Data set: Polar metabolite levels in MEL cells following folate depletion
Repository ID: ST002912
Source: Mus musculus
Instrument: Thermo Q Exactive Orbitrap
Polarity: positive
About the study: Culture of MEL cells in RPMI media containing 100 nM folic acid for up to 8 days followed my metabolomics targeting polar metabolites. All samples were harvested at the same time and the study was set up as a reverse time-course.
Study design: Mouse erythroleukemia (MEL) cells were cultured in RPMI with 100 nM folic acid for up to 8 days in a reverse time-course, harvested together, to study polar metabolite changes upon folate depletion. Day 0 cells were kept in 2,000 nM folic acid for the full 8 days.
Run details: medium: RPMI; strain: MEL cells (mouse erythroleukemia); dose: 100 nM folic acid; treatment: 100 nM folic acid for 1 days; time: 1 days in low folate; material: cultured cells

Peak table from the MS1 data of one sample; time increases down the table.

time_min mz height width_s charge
11.72 112.050 1.4e5 23 -
11.72 324.216 9.8e4 364 -
11.72 489.979 9.6e4 11 -
11.72 527.925 6.7e4 10 -
11.72 128.953 6.4e4 26 -
11.72 645.130 6.4e4 12 -
11.73 279.166 6.8e4 16 -
11.75 162.076 2.7e5 105 -
11.75 388.030 1.9e5 19 -
11.75 290.098 9.2e4 20 -
11.75 257.233 8.0e4 40 -
11.75 384.080 6.5e4 12 -
11.83 146.165 5.8e5 28 1
11.83 746.098 7.8e4 14 -
11.87 407.086 2.3e5 13 1
11.87 234.077 2.0e5 23 -
11.87 245.233 1.4e5 26 -
11.87 330.072 1.3e5 29 -
11.87 250.051 1.2e5 23 -
11.87 175.119 6.3e4 30 -
11.87 150.979 6.1e4 9 -
11.89 399.144 1.5e5 39 -
11.91 454.096 7.2e5 12 1
11.91 310.086 5.6e5 13 -
11.91 238.038 2.6e5 14 -
11.91 651.107 2.1e5 14 1
11.91 168.989 1.8e5 14 -
11.91 641.148 1.7e5 12 -
11.91 371.265 1.4e5 21 -
11.91 657.122 1.2e5 12 -
11.91 484.116 1.1e5 10 1
11.91 638.144 1.0e5 12 -
11.91 352.053 7.8e4 13 -
11.91 228.098 7.1e4 12 -
11.91 669.078 6.1e4 14 -
11.93 308.584 2.0e5 13 2
11.93 310.588 7.0e4 12 -
11.95 590.089 5.6e5 14 1
11.95 308.082 1.8e5 14 1
11.95 259.092 1.7e5 9 -
11.95 176.092 5.7e4 132 -
11.97 326.056 6.5e4 15 -
11.99 675.167 8.0e4 19 -
12.03 152.057 6.6e4 21 -
12.03 536.949 5.8e4 13 -
12.04 499.002 7.0e5 14 1
12.04 277.031 1.2e5 14 -
12.04 520.970 1.2e5 14 1
12.04 528.940 7.3e4 12 -
12.06 563.948 6.9e5 16 1
12.06 523.971 4.1e5 15 1
12.06 506.959 3.9e5 15 -
12.06 259.021 2.4e5 15 -
12.06 245.076 2.0e5 16 -
12.06 97.029 1.5e5 14 -
12.06 97.027 1.3e5 16 -
12.06 441.101 9.3e4 16 1
12.06 140.997 6.3e4 101 -
12.06 294.058 5.7e4 12 -
12.08 547.971 6.6e5 14 1
12.08 540.933 1.1e5 13 1
12.08 530.033 6.2e4 14 -
12.10 383.399 6.4e5 182 -
12.10 422.035 5.9e5 15 1
12.10 405.009 3.1e5 14 1
12.10 522.921 2.7e5 13 1
12.10 243.026 2.0e5 21 -
12.10 524.955 1.8e5 15 1
12.10 416.985 1.6e5 17 -
12.10 325.043 1.2e5 16 -
12.10 544.903 8.8e4 13 -
12.10 426.990 7.9e4 12 -
12.10 528.926 6.9e4 15 1
12.10 419.036 6.3e4 16 -
12.12 253.102 6.6e4 22 -
12.14 417.969 2.6e5 15 1
12.14 549.970 1.1e5 12 -
12.14 846.945 8.1e4 12 -
12.18 419.976 2.1e5 15 1
12.18 824.970 1.7e5 14 -
12.18 225.015 1.4e5 16 -
12.18 384.967 1.2e5 33 -
12.18 285.199 8.1e4 79 -
12.18 862.917 6.5e4 9 -
12.18 386.061 6.4e4 12 -
12.20 466.062 6.9e4 20 -
12.22 340.019 1.8e5 19 1
12.22 292.982 1.7e5 13 -
12.22 358.029 1.6e5 13 -
12.22 680.998 1.4e5 14 -
12.22 400.969 1.4e5 13 -
12.22 144.065 1.1e5 197 -
12.22 702.980 1.1e5 12 -
12.22 127.039 1.0e5 19 -
12.22 98.984 6.9e4 23 -
12.22 378.948 6.8e4 14 -
12.24 362.985 7.3e5 12 1
12.24 310.008 5.2e5 13 1
12.24 426.966 6.5e4 13 -
12.26 218.974 1.2e5 14 -
